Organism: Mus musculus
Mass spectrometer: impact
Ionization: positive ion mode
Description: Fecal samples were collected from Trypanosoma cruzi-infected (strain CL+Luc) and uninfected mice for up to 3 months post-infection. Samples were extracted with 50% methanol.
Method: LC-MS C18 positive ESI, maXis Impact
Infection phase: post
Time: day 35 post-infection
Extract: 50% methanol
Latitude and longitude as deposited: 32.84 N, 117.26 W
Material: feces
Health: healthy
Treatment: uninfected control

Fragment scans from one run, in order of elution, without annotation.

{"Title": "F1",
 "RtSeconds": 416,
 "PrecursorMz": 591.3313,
 "peaks": [[124.0803, 0.02], [180.1060, 0.35], [181.1091, 0.04], [299.1417, 0.05], [301.1581, 1.00], [302.1611, 0.20], [303.1729, 0.20], [304.1766, 0.04], [466.2362, 0.15], [467.2396, 0.04]]}

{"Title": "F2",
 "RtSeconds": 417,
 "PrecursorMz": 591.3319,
 "peaks": [[124.0794, 0.03], [180.1058, 0.40], [181.1090, 0.05], [299.1418, 0.04], [301.1578, 1.00], [302.1613, 0.21], [303.1727, 0.21], [304.1760, 0.04], [466.2355, 0.16], [467.2402, 0.05]]}

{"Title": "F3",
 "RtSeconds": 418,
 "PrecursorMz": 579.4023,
 "peaks": [[141.0231, 0.48], [147.1221, 0.13], [241.1979, 0.22], [255.2127, 0.16], [259.2080, 0.13], [367.3385, 1.00], [368.3420, 0.40], [385.3492, 0.58], [386.3517, 0.22], [577.3607, 0.12]]}

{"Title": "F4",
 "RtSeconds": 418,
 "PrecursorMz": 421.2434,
 "peaks": [[146.9862, 0.79], [149.0993, 0.37], [175.1177, 0.12], [203.0498, 0.24], [221.0585, 0.57], [321.1466, 1.00], [337.2074, 0.42], [355.2162, 0.37], [369.1966, 0.16], [419.1945, 0.26]]}

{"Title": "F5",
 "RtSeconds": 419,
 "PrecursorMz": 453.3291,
 "peaks": [[115.0414, 1.00], [123.0490, 0.22], [135.1228, 0.14], [137.0648, 0.74], [165.0946, 0.38], [177.0964, 0.17], [189.1306, 0.19], [317.2412, 0.16], [337.2089, 0.16], [355.2139, 0.18]]}

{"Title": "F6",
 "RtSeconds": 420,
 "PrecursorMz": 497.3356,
 "peaks": [[104.1145, 0.15], [123.1224, 0.10], [184.0787, 0.52], [347.2568, 0.15], [477.3003, 0.18], [479.3103, 0.15], [495.3087, 1.00]]}

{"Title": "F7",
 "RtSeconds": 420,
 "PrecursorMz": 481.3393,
 "peaks": [[104.1129, 0.09], [125.0065, 0.07], [165.0959, 0.15], [184.0775, 0.16], [187.0400, 0.30], [188.0456, 0.07], [317.2474, 1.00], [318.2514, 0.27], [479.2801, 0.08], [479.3163, 0.13]]}

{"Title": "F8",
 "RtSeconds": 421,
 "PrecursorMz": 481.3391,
 "peaks": [[104.1115, 0.11], [165.0960, 0.29], [184.0766, 0.16], [187.0405, 0.41], [188.0476, 0.08], [191.1120, 0.08], [224.0943, 0.22], [317.2481, 1.00], [318.2525, 0.22], [479.2792, 0.08]]}

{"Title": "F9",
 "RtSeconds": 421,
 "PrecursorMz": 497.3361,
 "peaks": [[83.0921, 0.11], [184.0756, 0.58], [258.1209, 0.19], [347.2631, 0.15], [495.3112, 1.00]]}

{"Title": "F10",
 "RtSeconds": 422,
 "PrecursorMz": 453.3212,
 "peaks": [[109.1071, 0.05], [115.0402, 0.10], [121.1048, 0.05], [137.0621, 0.13], [151.0792, 0.05], [165.0943, 0.04], [167.1112, 0.04], [317.2516, 0.11], [389.2531, 0.05], [453.3163, 1.00]]}

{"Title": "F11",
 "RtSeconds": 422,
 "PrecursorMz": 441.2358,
 "peaks": [[121.1050, 0.18], [135.1210, 0.35], [144.0848, 0.22], [149.1016, 1.00], [151.0805, 0.37], [161.1360, 0.21], [165.0941, 0.49], [189.1303, 0.57], [203.1450, 0.23], [425.3368, 0.22]]}

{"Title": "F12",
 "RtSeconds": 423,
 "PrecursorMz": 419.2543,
 "peaks": [[95.0911, 0.15], [107.0900, 0.12], [109.1052, 0.11], [123.1212, 0.18], [195.1051, 0.13], [197.0844, 1.00], [231.1066, 0.14], [235.0996, 0.11], [321.1474, 0.12], [399.3298, 0.14]]}

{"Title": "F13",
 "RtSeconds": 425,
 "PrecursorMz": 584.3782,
 "peaks": [[103.0809, 0.18], [131.0748, 0.58], [180.1051, 0.12], [230.1197, 0.18], [259.1372, 0.16], [299.1422, 0.24], [548.3555, 1.00], [548.8589, 0.56], [549.3625, 0.28], [549.8603, 0.10]]}

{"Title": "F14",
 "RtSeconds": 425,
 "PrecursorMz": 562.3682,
 "peaks": [[103.0795, 0.10], [117.0966, 0.09], [131.0749, 0.63], [201.1000, 0.08], [230.1182, 0.11], [259.1418, 0.10], [491.3045, 0.09], [526.3430, 1.00], [526.8480, 0.46], [527.3440, 0.17]]}

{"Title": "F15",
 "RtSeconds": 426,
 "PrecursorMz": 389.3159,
 "peaks": [[107.0907, 0.36], [121.1058, 0.32], [133.1060, 0.38], [135.1216, 0.41], [147.1219, 0.42], [149.1361, 0.39], [159.1203, 0.34], [161.1371, 0.50], [215.1835, 0.43], [371.2975, 1.00]]}

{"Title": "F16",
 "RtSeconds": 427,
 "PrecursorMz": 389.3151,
 "peaks": [[95.0915, 0.32], [119.0914, 0.32], [121.1059, 0.41], [133.1053, 0.35], [135.1215, 0.57], [147.1206, 0.56], [149.1370, 0.59], [161.1357, 0.53], [215.1826, 0.42], [371.2967, 1.00]]}

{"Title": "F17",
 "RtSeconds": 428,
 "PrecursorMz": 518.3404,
 "peaks": [[117.0962, 0.16], [131.0735, 0.33], [184.0755, 0.20], [375.2090, 0.12], [482.3159, 1.00], [482.8179, 0.56], [483.3255, 0.21], [515.3387, 0.37], [516.3260, 0.16], [516.3746, 0.21]]}

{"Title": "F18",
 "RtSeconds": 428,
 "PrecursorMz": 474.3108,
 "peaks": [[121.1038, 0.12], [131.0762, 0.26], [149.0989, 0.12], [152.0343, 0.12], [165.0943, 0.25], [201.0109, 0.17], [230.1204, 0.11], [438.2902, 1.00], [438.7924, 0.84], [471.2551, 0.14]]}

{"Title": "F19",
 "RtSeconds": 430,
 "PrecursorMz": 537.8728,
 "peaks": [[87.0510, 0.56], [103.0437, 0.50], [104.1129, 0.55], [117.0959, 1.00], [175.1354, 0.59], [361.1846, 0.65], [419.2297, 0.98], [504.3260, 0.98], [504.8292, 0.57], [511.3356, 0.75]]}

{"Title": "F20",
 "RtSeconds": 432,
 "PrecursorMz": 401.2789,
 "peaks": [[133.1060, 0.05], [135.1208, 0.05], [137.0647, 0.09], [147.1204, 0.07], [149.1365, 0.06], [151.0797, 1.00], [152.0827, 0.12], [177.0945, 0.10], [191.1102, 0.29], [205.1253, 0.10]]}

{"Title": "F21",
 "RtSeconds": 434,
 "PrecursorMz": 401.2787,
 "peaks": [[107.0901, 0.06], [123.1243, 0.04], [133.1055, 0.05], [135.1199, 0.05], [149.1347, 0.05], [151.0794, 1.00], [152.0832, 0.11], [177.0952, 0.11], [191.1105, 0.33], [205.1265, 0.17]]}

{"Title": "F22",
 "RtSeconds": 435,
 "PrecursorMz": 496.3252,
 "peaks": [[86.1020, 0.87], [109.1052, 0.52], [117.0947, 0.49], [155.0146, 0.81], [165.0957, 0.54], [184.0740, 1.00], [389.2209, 0.63], [467.3121, 0.70], [467.8139, 0.47], [493.3299, 0.48]]}

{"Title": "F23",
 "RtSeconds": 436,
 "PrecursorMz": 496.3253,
 "peaks": [[95.0921, 0.47], [116.0745, 0.55], [117.0966, 0.42], [155.0160, 0.97], [184.0780, 1.00], [389.2178, 0.44], [447.2628, 0.59], [447.2967, 0.50], [467.3179, 0.80], [493.3001, 0.53]]}

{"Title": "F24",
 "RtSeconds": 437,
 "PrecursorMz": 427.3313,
 "peaks": [[135.0854, 0.05], [135.1204, 0.07], [149.1003, 0.05], [151.0800, 1.00], [152.0836, 0.09], [175.1166, 0.09], [191.1102, 0.21], [205.1269, 0.08], [339.2232, 0.15], [357.2354, 0.13]]}

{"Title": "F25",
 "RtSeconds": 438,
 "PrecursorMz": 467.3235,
 "peaks": [[109.1078, 0.04], [149.1016, 0.07], [151.0801, 0.20], [152.0861, 0.05], [191.1104, 0.05], [194.1294, 0.08], [317.2493, 1.00], [318.2512, 0.21], [339.2282, 0.06], [465.3008, 0.19]]}

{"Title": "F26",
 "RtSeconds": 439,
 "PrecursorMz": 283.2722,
 "peaks": [[83.0908, 0.82], [93.0754, 0.65], [95.0908, 0.84], [97.0700, 0.52], [97.1062, 0.68], [107.0901, 0.86], [109.1057, 0.53], [121.1059, 1.00], [135.1212, 0.90], [149.1367, 0.72]]}

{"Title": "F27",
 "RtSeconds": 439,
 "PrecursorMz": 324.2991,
 "peaks": [[81.0753, 0.63], [93.0748, 0.30], [95.0905, 0.85], [107.0916, 0.22], [109.1063, 0.47], [121.1065, 0.25], [133.1051, 0.24], [135.1215, 0.21], [306.2813, 1.00], [307.2670, 0.28]]}

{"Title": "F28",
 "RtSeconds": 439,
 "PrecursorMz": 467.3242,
 "peaks": [[149.1009, 0.15], [151.0795, 0.09], [152.0831, 0.05], [165.0974, 0.06], [167.1135, 0.04], [194.1322, 0.11], [317.2475, 1.00], [318.2526, 0.23], [339.2254, 0.07], [465.2982, 0.42]]}

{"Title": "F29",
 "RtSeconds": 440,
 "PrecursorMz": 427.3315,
 "peaks": [[135.1228, 0.04], [151.0796, 1.00], [152.0826, 0.11], [165.0956, 0.08], [177.0949, 0.05], [191.1112, 0.23], [205.1269, 0.09], [339.2227, 0.18], [357.2342, 0.12], [358.2352, 0.04]]}

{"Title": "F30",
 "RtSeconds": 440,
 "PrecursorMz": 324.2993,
 "peaks": [[67.0609, 0.24], [81.0756, 0.74], [93.0751, 0.27], [95.0907, 1.00], [107.0900, 0.22], [109.1060, 0.50], [119.0901, 0.23], [133.1061, 0.22], [306.2826, 0.79], [307.2680, 0.24]]}

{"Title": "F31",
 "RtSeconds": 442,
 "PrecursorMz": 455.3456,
 "peaks": [[95.0897, 0.22], [115.0410, 1.00], [123.1236, 0.09], [135.1217, 0.12], [147.1220, 0.20], [151.0786, 0.21], [163.1516, 0.09], [167.1129, 0.19], [363.2931, 0.22], [453.2791, 0.14]]}

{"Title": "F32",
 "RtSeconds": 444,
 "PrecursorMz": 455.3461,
 "peaks": [[81.0763, 0.23], [95.0908, 0.18], [109.1079, 0.27], [115.0422, 1.00], [123.1217, 0.15], [133.1062, 0.27], [161.1411, 0.17], [187.1542, 0.15], [363.2898, 0.30], [453.2646, 0.19]]}

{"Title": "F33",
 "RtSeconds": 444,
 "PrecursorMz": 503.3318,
 "peaks": [[131.0754, 0.18], [230.1189, 0.07], [259.1429, 0.07], [447.2944, 0.09], [467.3114, 1.00], [467.8145, 0.67], [468.3167, 0.25], [500.3796, 0.10], [501.3185, 0.10], [501.3629, 0.15]]}

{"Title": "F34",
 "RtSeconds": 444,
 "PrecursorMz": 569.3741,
 "peaks": [[117.0954, 0.54], [157.1277, 0.20], [165.0950, 1.00], [175.1360, 0.40], [361.1869, 0.48], [419.2266, 0.49], [477.2678, 0.38], [533.3466, 0.38], [535.3104, 0.27], [540.3602, 0.38]]}

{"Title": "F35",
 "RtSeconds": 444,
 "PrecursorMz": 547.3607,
 "peaks": [[117.0953, 0.64], [175.1371, 0.50], [184.0768, 0.93], [317.1633, 0.38], [375.2021, 0.48], [433.2397, 0.62], [487.2815, 1.00], [505.3256, 0.43], [518.3514, 0.37], [523.3292, 0.69]]}

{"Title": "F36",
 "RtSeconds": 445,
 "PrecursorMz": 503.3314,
 "peaks": [[117.0942, 0.06], [131.0763, 0.08], [201.1003, 0.08], [346.1936, 0.06], [385.2291, 0.07], [467.3094, 1.00], [467.8127, 0.63], [468.3117, 0.20], [500.3755, 0.14], [501.3538, 0.30]]}

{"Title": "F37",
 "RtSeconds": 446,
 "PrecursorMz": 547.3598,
 "peaks": [[117.0948, 0.35], [175.1386, 0.20], [184.0771, 1.00], [375.2046, 0.27], [433.2476, 0.25], [487.2834, 0.33], [491.2831, 0.27], [518.3430, 0.36], [518.8419, 0.27], [523.3342, 0.29]]}

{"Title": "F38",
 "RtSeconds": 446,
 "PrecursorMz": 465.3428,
 "peaks": [[149.1026, 0.57], [151.0786, 0.26], [165.0567, 0.20], [165.0967, 1.00], [166.0975, 0.23], [175.1516, 0.22], [189.1320, 0.36], [427.3592, 0.28], [428.3660, 0.24], [463.3101, 0.46]]}

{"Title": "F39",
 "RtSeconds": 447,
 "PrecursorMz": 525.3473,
 "peaks": [[86.1020, 0.03], [104.1117, 0.23], [125.0034, 0.05], [175.1346, 0.04], [184.0770, 1.00], [185.0824, 0.03], [258.1151, 0.03], [341.3082, 0.05], [496.3315, 0.07], [506.3577, 0.05]]}

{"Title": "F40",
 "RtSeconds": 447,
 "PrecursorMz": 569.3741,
 "peaks": [[103.0443, 0.29], [117.0966, 0.36], [135.1221, 0.29], [165.0942, 1.00], [175.1187, 0.21], [419.2230, 0.20], [477.2678, 0.21], [533.3521, 0.53], [535.3077, 0.20], [540.8684, 0.26]]}

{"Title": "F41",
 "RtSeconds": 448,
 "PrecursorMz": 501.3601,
 "peaks": [[131.0752, 0.02], [467.3093, 0.15], [467.8145, 0.04], [468.3149, 0.02], [499.3250, 0.07], [499.3766, 0.17], [501.3557, 1.00]]}

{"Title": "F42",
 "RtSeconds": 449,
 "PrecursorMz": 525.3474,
 "peaks": [[86.1018, 0.06], [104.1112, 0.16], [117.0969, 0.03], [125.0050, 0.07], [184.0773, 1.00], [185.0784, 0.05], [341.3112, 0.06], [496.3350, 0.09], [496.8261, 0.03], [497.3396, 0.03]]}

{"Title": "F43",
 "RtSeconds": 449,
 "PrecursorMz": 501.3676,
 "peaks": [[131.0770, 0.18], [230.1195, 0.23], [307.1675, 0.14], [467.3132, 0.72], [467.8126, 0.46], [498.3239, 0.14], [499.3357, 0.50], [499.3788, 1.00]]}

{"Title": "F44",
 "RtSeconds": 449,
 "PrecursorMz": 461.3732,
 "peaks": [[95.0908, 0.09], [107.0908, 0.09], [121.1055, 0.08], [123.1211, 0.07], [135.1219, 0.06], [149.1020, 0.10], [165.0949, 1.00], [166.0971, 0.09], [177.0970, 0.13], [205.1244, 0.14]]}

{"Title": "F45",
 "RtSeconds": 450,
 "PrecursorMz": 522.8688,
 "peaks": [[86.1021, 0.11], [104.1123, 0.30], [131.0742, 0.04], [184.0770, 1.00], [185.0790, 0.09], [341.3081, 0.05], [389.2178, 0.08], [496.3402, 0.11], [496.8343, 0.06], [506.3547, 0.04]]}

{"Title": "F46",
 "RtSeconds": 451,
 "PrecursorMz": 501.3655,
 "peaks": [[87.0508, 0.31], [131.0757, 0.32], [196.1033, 0.24], [208.1006, 0.54], [467.3081, 0.50], [467.8191, 0.30], [498.3647, 0.25], [499.2822, 0.24], [499.3193, 0.41], [499.3784, 1.00]]}

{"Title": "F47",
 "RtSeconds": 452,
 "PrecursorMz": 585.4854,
 "peaks": [[95.0905, 0.12], [109.1070, 0.13], [131.0747, 0.12], [135.1214, 0.12], [261.2242, 0.25], [279.2348, 1.00], [280.2376, 0.22], [297.2451, 0.18], [583.3584, 0.40], [583.8618, 0.26]]}

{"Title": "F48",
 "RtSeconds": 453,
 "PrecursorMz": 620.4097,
 "peaks": [[103.0797, 0.34], [117.0969, 0.44], [131.0749, 0.78], [175.1363, 0.31], [353.1999, 0.45], [371.2123, 0.46], [477.9839, 0.21], [540.0081, 0.64], [584.3851, 1.00], [584.8895, 0.53]]}

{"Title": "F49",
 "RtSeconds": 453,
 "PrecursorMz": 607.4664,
 "peaks": [[117.0963, 0.03], [131.0747, 0.09], [165.0949, 1.00], [166.0972, 0.12], [306.0766, 0.05], [337.2387, 0.36], [338.2374, 0.12], [569.3641, 0.07], [605.3726, 0.20], [605.8766, 0.13]]}

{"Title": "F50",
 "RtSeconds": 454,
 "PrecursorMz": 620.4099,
 "peaks": [[117.0966, 1.00], [131.0754, 0.50], [175.1382, 0.90], [233.1774, 0.48], [255.1609, 0.40], [540.0106, 0.75], [558.0192, 0.46], [584.3859, 0.79], [584.8837, 0.69], [591.3858, 0.61]]}

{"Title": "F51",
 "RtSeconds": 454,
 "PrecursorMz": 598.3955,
 "peaks": [[99.0864, 0.42], [103.0429, 0.45], [117.0962, 0.79], [131.0739, 0.91], [175.1378, 0.85], [361.1851, 0.41], [419.2242, 0.40], [562.3705, 0.86], [562.8750, 1.00], [569.3862, 0.56]]}

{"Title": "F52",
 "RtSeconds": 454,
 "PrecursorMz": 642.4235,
 "peaks": [[117.0959, 0.71], [131.0758, 0.28], [165.0946, 1.00], [175.1364, 0.61], [333.1581, 0.24], [391.1979, 0.33], [469.3651, 0.72], [565.3210, 0.23], [613.4098, 0.31], [623.3549, 0.26]]}

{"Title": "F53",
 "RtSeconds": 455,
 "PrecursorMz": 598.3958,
 "peaks": [[99.0859, 0.29], [117.0948, 1.00], [175.1354, 0.55], [233.1783, 0.28], [457.3311, 0.30], [477.2682, 0.31], [535.3107, 0.36], [562.3812, 0.36], [569.3809, 0.55], [569.8810, 0.37]]}

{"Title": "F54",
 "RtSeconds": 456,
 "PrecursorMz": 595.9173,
 "peaks": [[103.0437, 0.35], [117.0958, 1.00], [175.1365, 0.73], [233.1778, 0.38], [361.1862, 0.32], [419.2274, 0.43], [535.3105, 0.33], [562.3723, 0.35], [569.3782, 0.42], [569.8780, 0.44]]}

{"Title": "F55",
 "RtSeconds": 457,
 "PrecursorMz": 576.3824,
 "peaks": [[87.0496, 0.50], [103.0446, 0.68], [117.0957, 1.00], [175.1386, 0.52], [276.0662, 0.63], [375.1966, 0.55], [433.2406, 0.63], [540.3544, 0.52], [547.3609, 0.65], [547.8669, 0.67]]}

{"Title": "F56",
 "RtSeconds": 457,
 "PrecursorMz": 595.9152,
 "peaks": [[103.0443, 0.52], [108.0924, 0.25], [117.0971, 1.00], [175.1382, 0.45], [233.1782, 0.31], [361.1842, 0.46], [419.2273, 0.27], [477.2697, 0.37], [569.3785, 0.77], [593.3545, 0.34]]}

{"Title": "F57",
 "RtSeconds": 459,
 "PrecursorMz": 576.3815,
 "peaks": [[103.0444, 0.76], [117.0957, 1.00], [175.1369, 0.61], [276.0655, 0.66], [313.2005, 0.43], [375.1989, 0.59], [433.2468, 0.56], [491.2816, 0.73], [547.3643, 0.89], [547.8653, 0.44]]}

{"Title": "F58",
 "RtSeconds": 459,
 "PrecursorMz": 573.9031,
 "peaks": [[87.0489, 0.42], [99.0855, 0.53], [103.0428, 0.40], [117.0949, 1.00], [175.1377, 0.53], [233.1749, 0.58], [276.0695, 0.86], [375.2008, 0.43], [547.3686, 0.41], [549.3281, 0.43]]}

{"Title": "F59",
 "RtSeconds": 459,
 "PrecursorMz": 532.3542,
 "peaks": [[103.0797, 0.06], [131.0744, 0.17], [175.1358, 0.05], [259.1427, 0.05], [327.1814, 0.06], [403.2351, 0.06], [496.3309, 1.00], [496.8343, 0.58], [497.3327, 0.22], [497.8323, 0.06]]}

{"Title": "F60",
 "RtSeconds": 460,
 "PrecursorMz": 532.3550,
 "peaks": [[99.0848, 0.15], [103.0808, 0.06], [117.0975, 0.11], [131.0746, 0.26], [175.1367, 0.06], [389.2515, 0.06], [496.3319, 1.00], [496.8297, 0.54], [497.3309, 0.28], [497.8438, 0.09]]}
